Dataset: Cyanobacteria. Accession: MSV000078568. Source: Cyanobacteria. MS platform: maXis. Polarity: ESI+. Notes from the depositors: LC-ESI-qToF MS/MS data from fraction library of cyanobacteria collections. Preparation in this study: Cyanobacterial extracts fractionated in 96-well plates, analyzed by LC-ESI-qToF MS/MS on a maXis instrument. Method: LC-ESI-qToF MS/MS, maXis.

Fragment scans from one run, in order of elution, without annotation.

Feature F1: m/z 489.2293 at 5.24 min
151.0734  72; 197.0797  567; 257.2245  73; 427.3177  149; 453.2944  314; 471.3083  999; 472.3134  459; 473.3091  98; 487.2650  113; 487.3069  76

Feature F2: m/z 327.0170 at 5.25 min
121.1052  388; 123.1149  460; 127.0560  395; 152.0574  999; 153.0706  690; 168.0567  611; 215.0258  891; 233.0336  812; 264.1459  417; 286.3165  481

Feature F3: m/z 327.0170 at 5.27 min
152.0614  999; 153.0698  591; 215.0206  293; 228.0975  302; 229.1005  358; 233.0326  348; 251.0428  541; 266.1081  261; 285.1731  312; 286.3167  302

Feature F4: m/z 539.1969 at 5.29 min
169.0533  420; 188.1539  402; 273.2195  397; 373.2431  444; 426.2775  374; 497.2760  322; 499.2646  850; 500.2682  318; 519.2657  299; 537.2785  999

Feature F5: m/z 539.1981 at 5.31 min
139.0353  427; 265.0684  444; 499.2616  639; 500.2664  279; 501.2622  368; 506.2692  274; 509.2597  274; 519.2661  405; 536.2844  500; 537.2809  999

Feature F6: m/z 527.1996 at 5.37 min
251.0515  192; 451.2819  226; 455.2588  102; 481.2908  330; 482.2851  121; 495.2688  413; 496.2692  164; 497.3275  100; 524.2657  159; 525.2800  999

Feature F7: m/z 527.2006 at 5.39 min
251.0504  69; 451.2796  61; 481.2902  149; 482.2934  57; 483.3052  54; 495.2723  229; 496.2751  92; 523.2650  48; 524.2709  106; 525.2816  999

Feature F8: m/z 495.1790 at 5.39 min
255.2405  130; 275.8918  124; 297.2126  135; 451.2780  999; 452.2748  316; 453.2621  145; 453.2891  175; 455.2296  173; 490.8353  141; 493.2918  584

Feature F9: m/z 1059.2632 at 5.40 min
183.0667  49; 525.3051  62; 527.2922  66; 541.2227  999; 541.3094  123; 542.2244  301; 543.2214  87; 544.2241  65; 556.2900  64; 569.2976  79

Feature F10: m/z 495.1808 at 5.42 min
191.1077  68; 213.0920  74; 236.1502  65; 326.1795  69; 408.8864  69; 448.7797  66; 451.2809  999; 452.2847  326; 475.2433  69; 493.2901  205

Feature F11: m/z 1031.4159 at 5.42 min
481.2757  78; 495.2740  163; 517.2540  94; 526.2995  89; 527.2967  999; 528.2999  427; 529.3036  124; 555.2934  105; 557.3051  90; 558.3109  79

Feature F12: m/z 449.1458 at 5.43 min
121.0615  467; 213.1635  458; 229.1306  523; 236.0860  448; 273.2147  467; 429.1855  448; 429.2556  467; 438.8148  532; 446.2386  448; 447.2442  999
